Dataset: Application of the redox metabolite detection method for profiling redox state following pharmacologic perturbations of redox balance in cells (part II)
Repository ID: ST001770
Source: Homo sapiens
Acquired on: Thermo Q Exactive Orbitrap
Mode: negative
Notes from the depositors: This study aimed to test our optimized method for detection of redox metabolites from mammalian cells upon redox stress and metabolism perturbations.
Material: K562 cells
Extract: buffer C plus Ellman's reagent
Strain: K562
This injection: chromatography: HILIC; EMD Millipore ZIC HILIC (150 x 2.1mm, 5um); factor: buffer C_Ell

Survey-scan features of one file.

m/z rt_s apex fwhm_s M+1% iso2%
200.994 769 2.8e5 7 - -
71.014 769 1.4e5 159 - -
251.962 769 1.1e5 9 - -
257.966 769 1.1e5 7 - -
163.062 769 9.2e4 236 - -
264.952 769 7.9e4 7 - -
259.961 771 3.3e5 11 - -
220.972 771 8.7e4 9 - -
182.010 771 8.4e4 70 - -
392.048 771 8.4e4 10 - -
293.937 771 8.2e4 9 - -
129.039 771 8.0e4 172 - -
259.022 771 7.4e4 7 - -
396.962 771 7.2e4 10 - -
333.911 771 7.1e4 7 - -
221.964 771 6.7e4 7 - -
223.028 773 1.3e5 12 - -
209.031 774 2.6e5 59 - -
130.087 774 2.2e5 148 - -
337.042 774 1.5e5 12 - -
235.171 774 9.6e4 143 5 -
241.217 774 8.4e4 7 - -
294.180 774 7.4e4 8 - -
277.959 774 6.3e4 7 - -
235.943 774 5.8e4 7 - -
224.083 775 6.7e4 8 - -
80.965 776 2.6e5 470 - -
402.996 776 1.2e5 15 - -
698.991 776 1.2e5 11 - -
151.040 776 9.8e4 352 - -
388.945 776 5.8e4 15 - -
601.011 777 3.3e5 13 18 3
76.970 778 1.2e5 356 - -
622.995 778 1.1e5 13 15 -
184.986 778 1.1e5 24 - -
98.025 778 6.9e4 192 - -
289.010 778 6.9e4 7 - -
220.147 778 5.9e4 9 - -
288.918 778 5.8e4 18 - -
282.252 778 5.8e4 11 - -
216.015 780 8.9e5 22 - -
116.983 780 6.2e5 20 - -
125.024 780 1.7e5 35 - -
113.024 780 9.9e4 100 - -
135.045 780 7.3e4 354 - -
73.030 782 4.0e5 96 - -
172.025 782 2.3e5 22 - -
171.103 782 1.3e5 361 - -
161.046 782 9.1e4 354 - -
112.988 782 8.4e4 9 - -
174.041 782 6.6e4 65 - -
543.952 785 9.6e5 22 26 16
271.473 785 3.3e5 22 30 -
559.932 785 1.0e5 22 - -
194.947 785 8.6e4 44 - -
522.987 786 2.0e5 21 30 -
442.018 786 1.5e5 23 - -
565.935 786 1.5e5 21 - -
361.042 787 4.5e5 13 8 -
356.027 787 1.8e5 17 - -
122.968 787 1.3e5 20 - -
240.054 787 1.0e5 13 - -
226.030 787 9.3e4 11 - -
176.936 787 7.6e4 52 - -
453.067 788 1.4e5 14 - -
641.932 789 1.0e5 23 - -
240.871 789 8.9e4 9 - -
192.920 789 7.7e4 28 - -
222.915 789 6.7e4 27 - -
349.042 791 9.0e4 19 - -
663.914 791 7.3e4 25 - -
112.988 791 6.9e4 11 - -
118.952 793 1.1e5 63 - -
152.927 793 8.1e4 28 - -
174.947 793 7.1e4 55 - -
121.030 795 8.1e5 48 - -
224.916 795 1.2e5 28 - -
220.900 795 6.2e4 25 - -
260.893 795 6.2e4 24 - -
189.004 798 7.0e5 13 7 -
216.929 798 1.6e5 61 - -
143.072 798 5.9e4 346 - -
198.004 800 7.5e5 50 8 -
129.019 800 4.6e5 15 - -
158.944 800 1.3e5 37 - -
136.950 800 6.1e4 31 - -
100.040 800 5.8e4 48 - -
128.997 802 3.7e5 31 - -
81.046 802 9.1e4 65 - -
176.942 802 6.8e4 28 - -
94.981 804 1.1e6 98 - -
154.015 804 2.0e5 124 - -
153.067 806 1.7e5 37 - -
112.988 806 6.5e4 11 - -
265.057 809 2.6e5 21 - -
313.186 809 1.8e5 22 13 -
287.039 809 8.5e4 23 - -
385.017 809 6.5e4 21 - -
121.030 811 9.6e5 9 - -
347.026 811 3.7e5 22 11 5
187.966 811 1.4e5 17 - -
129.019 813 5.9e5 37 - -
115.004 813 1.9e5 118 - -
185.091 813 1.2e5 22 - -
203.089 813 1.1e5 22 - -
219.067 813 7.7e4 24 - -
153.113 813 6.7e4 20 - -
143.976 813 6.4e4 15 - -
223.088 813 6.0e4 21 - -
132.030 813 5.7e4 89 - -
285.038 813 5.6e4 26 - -
342.045 815 7.4e5 12 13 -
240.052 815 4.5e5 11 11 -
229.959 815 2.5e5 22 6 15
216.052 815 1.9e5 15 - -
159.528 815 1.6e5 15 - -
295.886 815 9.0e4 45 - -
146.046 815 8.4e4 35 - -
367.053 815 7.8e4 13 - -
297.883 815 7.4e4 42 - -
210.992 815 6.9e4 15 - -
483.986 815 6.3e4 13 - -
364.027 816 1.8e5 13 17 -
386.009 816 6.0e4 14 - -
440.022 817 2.1e5 11 17 -
462.005 817 1.1e5 13 - -
663.117 817 7.0e4 9 27 -
358.010 817 6.9e4 12 - -
342.033 817 5.7e4 12 - -
225.008 818 6.4e4 12 - -
121.030 819 1.0e6 9 8 -
73.030 819 3.3e5 15 - -
127.004 819 1.7e5 24 - -
170.997 819 1.0e5 131 - -
122.968 822 1.5e5 44 - -
112.988 822 6.4e4 9 - -
188.940 824 1.2e5 59 - -
156.943 826 1.3e5 66 - -
222.915 826 6.9e4 17 - -
121.030 828 8.2e5 9 - -
264.952 828 1.5e5 149 - -
228.932 828 7.8e4 14 - -
516.967 830 6.1e4 18 - -
315.046 833 1.3e5 10 - -
301.051 833 1.0e5 11 - -
147.030 835 4.9e5 13 - -
235.079 835 2.1e5 12 - -
253.077 835 8.6e4 11 - -
295.034 835 7.1e4 11 - -
391.041 835 6.7e4 8 - -
293.063 837 4.3e5 19 - -
391.181 837 2.5e5 37 - -
213.085 837 1.8e5 46 - -
279.069 837 5.8e4 11 - -
489.158 838 1.1e5 13 20 -
663.272 838 5.8e4 12 - -
467.176 839 1.3e5 36 - -
188.020 839 9.7e4 41 - -
384.193 839 8.7e4 35 - -
407.145 839 6.9e4 12 - -
89.024 841 5.0e5 6 - -
127.999 841 1.0e5 35 - -
156.078 843 9.5e5 11 - -
143.108 843 7.6e5 28 - -
132.086 843 4.5e5 11 18 -
445.194 843 3.5e5 28 - -
271.081 843 3.3e5 37 - -
565.294 843 3.3e5 26 - -
229.062 843 2.0e5 41 - -
620.311 843 1.4e5 23 - -
239.060 843 1.1e5 106 - -
129.056 843 9.4e4 302 - -
88.004 843 9.4e4 359 - -
161.009 843 9.0e4 223 - -
761.390 843 7.5e4 26 - -
74.025 843 7.4e4 201 - -
544.297 843 7.0e4 11 54 -
174.017 843 6.5e4 87 - -
294.135 845 6.4e4 35 - -
147.030 846 5.7e5 24 - -
154.062 846 2.7e5 39 - -
173.095 846 1.5e5 26 - -
168.082 846 1.4e5 363 - -
718.429 846 1.1e5 17 - -
177.092 846 8.4e4 354 - -
989.515 846 7.2e4 19 50 -
385.174 846 6.4e4 22 - -
118.051 846 5.7e4 41 - -
566.297 847 6.6e4 26 - -
174.102 848 6.4e5 22 - -
619.308 848 5.1e5 23 - -
293.176 848 3.3e5 144 21 -
559.276 848 2.0e5 17 - -
543.310 848 1.8e5 24 - -
114.056 848 1.6e5 122 - -
869.557 848 1.6e5 13 31 -
251.094 848 1.3e5 34 - -
891.538 848 1.3e5 19 45 -
433.175 848 9.9e4 26 18 -
112.988 848 9.7e4 11 - -
190.036 848 7.0e4 26 - -
132.080 848 6.0e4 26 - -
446.197 848 5.5e4 29 7 -
543.295 849 1.1e5 20 - -
173.097 850 3.2e5 22 - -
717.426 850 3.0e5 24 - -
173.098 850 2.4e5 19 - -
641.291 850 1.3e5 28 - -
739.406 850 9.6e4 26 - -
557.306 850 7.6e4 18 52 -
173.092 850 7.6e4 19 - -
967.535 850 7.5e4 19 - -
755.375 850 6.6e4 26 - -
581.259 850 6.5e4 24 - -
163.025 850 5.7e4 81 - -
173.165 850 5.7e4 13 - -
121.030 852 7.7e5 28 - -
129.019 852 6.5e5 19 - -
89.024 852 5.7e5 33 - -
135.030 852 4.6e5 116 - -
237.125 852 4.6e5 89 - -
183.113 852 2.9e5 22 - -
169.098 852 2.7e5 33 - -
235.122 852 2.7e5 124 - -
101.024 852 2.4e5 243 - -
145.014 852 2.1e5 52 - -
239.140 852 1.0e5 93 - -
335.017 852 7.5e4 345 - -
131.088 852 6.4e4 19 - -
131.035 852 6.2e4 315 - -
83.014 852 5.6e4 140 - -
94.981 854 1.1e6 35 - -
143.108 854 7.5e5 68 - -
128.997 854 3.8e5 72 - -
135.971 854 1.4e5 161 - -
85.030 854 1.2e5 124 - -
130.051 854 1.0e5 190 - -
385.163 856 1.5e5 30 - -
815.403 856 9.4e4 26 - -
391.168 856 7.4e4 17 - -
256.237 856 6.5e4 101 - -
238.128 856 5.9e4 54 - -
128.035 859 1.0e6 22 - -
96.970 861 6.0e5 11 - -
178.060 861 3.2e5 46 9 -
173.113 861 1.3e5 15 - -
112.988 863 8.3e4 9 - -
182.964 865 5.8e4 346 - -
235.079 867 2.4e5 26 - -
172.958 867 1.3e5 68 - -
253.077 867 8.4e4 25 18 19
279.069 868 7.0e4 26 - -
315.046 869 1.3e5 23 - -
301.051 869 1.2e5 23 11 -
295.034 869 7.8e4 26 - -
96.970 874 6.3e5 22 - -
337.028 874 6.4e4 16 - -
187.120 878 1.6e5 20 - -
78.959 878 1.4e5 28 - -
116.929 880 9.7e4 44 - -
94.981 885 9.9e5 13 - -
121.030 885 7.8e5 13 - -
213.982 885 4.7e5 24 8 -
84.009 885 1.3e5 359 - -
78.959 887 1.3e5 39 - -
194.906 887 9.4e4 39 - -
96.970 889 6.0e5 15 - -
94.981 894 9.0e5 18 - -
128.035 898 9.8e5 35 - -
216.929 900 7.5e4 116 - -
89.025 902 3.9e5 13 - -
90.971 902 2.7e5 46 - -
224.916 902 1.5e5 242 - -
118.952 902 9.7e4 199 - -
115.077 907 3.5e5 9 - -
112.988 907 5.9e4 46 - -
132.868 911 5.7e4 15 - -
89.024 913 4.5e5 9 - -
73.030 913 2.8e5 22 - -
143.108 920 6.5e5 15 - -
158.944 920 1.3e5 245 - -
74.994 924 1.2e5 90 - -
136.950 926 6.4e4 215 - -
89.024 929 3.6e5 7 6 -
378.989 931 7.6e4 17 17 -
115.077 933 3.7e5 55 - -
73.030 933 2.7e5 50 - -
280.874 933 5.7e4 50 - -
128.035 935 9.7e5 33 - -
94.981 937 1.0e6 105 - -
121.030 937 5.8e5 9 - -
89.024 937 4.5e5 9 - -
92.022 937 6.1e4 138 - -
152.927 940 7.2e4 177 - -
432.943 940 6.2e4 20 - -
213.982 942 5.8e5 33 7 4
129.019 944 2.7e5 92 9 -
128.997 946 3.6e5 64 - -
94.993 946 2.2e5 116 - -
89.024 951 4.0e5 9 - -
90.971 951 2.7e5 22 - -
444.948 951 2.4e5 26 19 14
245.954 951 1.1e5 23 - -
192.920 953 9.0e4 208 - -
91.022 957 1.0e6 37 - -
121.030 959 6.1e5 28 - -
89.024 964 3.8e5 9 - -
166.054 964 3.8e5 276 - -
135.030 966 2.8e5 48 - -
258.892 966 6.4e4 164 - -
214.000 972 7.8e4 173 - -
128.035 975 8.7e5 11 - -
90.971 975 2.7e5 18 - -
143.108 986 7.0e5 33 - -
121.030 988 5.5e5 9 - -
90.971 988 2.8e5 20 - -
94.993 988 2.4e5 22 - -
91.022 994 8.4e5 20 - -
89.025 994 3.9e5 9 - -
73.030 994 3.1e5 22 - -
128.035 999 1.0e6 11 - -
135.030 999 2.8e5 90 - -
176.942 999 1.1e5 241 - -
143.108 1001 7.2e5 15 - -
74.994 1003 1.3e5 66 - -
94.993 1010 2.8e5 11 - -
115.077 1012 3.7e5 28 - -
90.971 1012 3.0e5 9 - -
73.030 1014 3.9e5 22 - -
74.994 1014 1.3e5 112 - -
78.959 1014 9.0e4 37 - -
143.108 1016 7.0e5 11 - -
128.997 1018 3.6e5 22 - -
156.943 1018 2.5e5 250 - -
254.919 1018 8.8e4 190 - -
115.076 1023 3.6e5 9 - -
121.030 1025 5.3e5 11 - -
89.024 1029 3.5e5 9 - -
90.971 1032 2.7e5 35 - -
91.022 1036 6.8e5 15 - -
94.981 1038 8.4e5 92 - -
73.030 1038 4.2e5 15 4 -
250.948 1042 1.2e5 180 - -
128.035 1045 8.2e5 31 - -
91.022 1045 7.2e5 22 - -
89.025 1045 3.7e5 9 - -
94.993 1045 3.3e5 26 - -
129.019 1047 2.4e5 111 - -
172.971 1053 1.0e5 204 - -
115.077 1056 3.6e5 42 - -
140.966 1056 1.1e5 243 18 -
73.030 1060 4.3e5 15 5 -
89.024 1060 3.6e5 11 - -
154.960 1062 6.5e4 197 - -
73.030 1067 4.8e5 20 - -
135.030 1067 2.7e5 20 - -
90.971 1067 2.3e5 15 - -
394.966 1071 6.9e5 32 17 2
306.986 1071 6.2e4 28 - -
94.993 1073 3.4e5 22 - -
121.030 1078 4.2e5 11 - -
90.971 1080 2.4e5 18 - -
396.961 1080 5.8e4 31 - -
122.968 1084 2.5e5 215 - -
143.108 1086 7.2e5 50 - -
121.030 1088 4.1e5 15 - -
180.958 1091 1.5e5 239 - -
89.024 1093 3.4e5 11 - -
120.972 1093 1.2e5 120 - -
91.022 1095 6.2e5 35 - -
94.993 1095 3.4e5 15 - -
89.024 1099 3.3e5 7 - -
222.915 1099 1.8e5 234 - -
121.030 1102 4.2e5 7 - -
100.986 1104 3.9e5 237 - -
128.997 1104 3.4e5 7 - -
94.993 1106 3.8e5 13 - -
135.030 1106 2.5e5 52 - -
194.952 1106 7.7e4 155 - -
156.908 1108 1.3e5 28 - -
234.945 1108 5.7e4 25 - -
246.930 1113 1.6e5 72 - -
262.908 1113 1.1e5 74 - -
312.902 1115 7.4e4 21 16 -
328.880 1116 1.0e5 34 - -
264.908 1116 8.6e4 31 - -
394.852 1116 8.3e4 10 - -
370.873 1116 7.8e4 12 - -
352.895 1116 7.1e4 28 - -
304.901 1116 5.6e4 13 - -
91.022 1117 6.4e5 15 - -
120.972 1117 1.5e5 33 - -
291.895 1117 9.8e4 10 - -
372.894 1117 9.6e4 12 - -
303.903 1117 9.0e4 7 - -
434.844 1117 7.9e4 9 - -
311.892 1117 7.3e4 8 - -
364.874 1117 7.1e4 8 - -
418.867 1117 5.9e4 10 - -
397.860 1118 7.9e4 8 - -
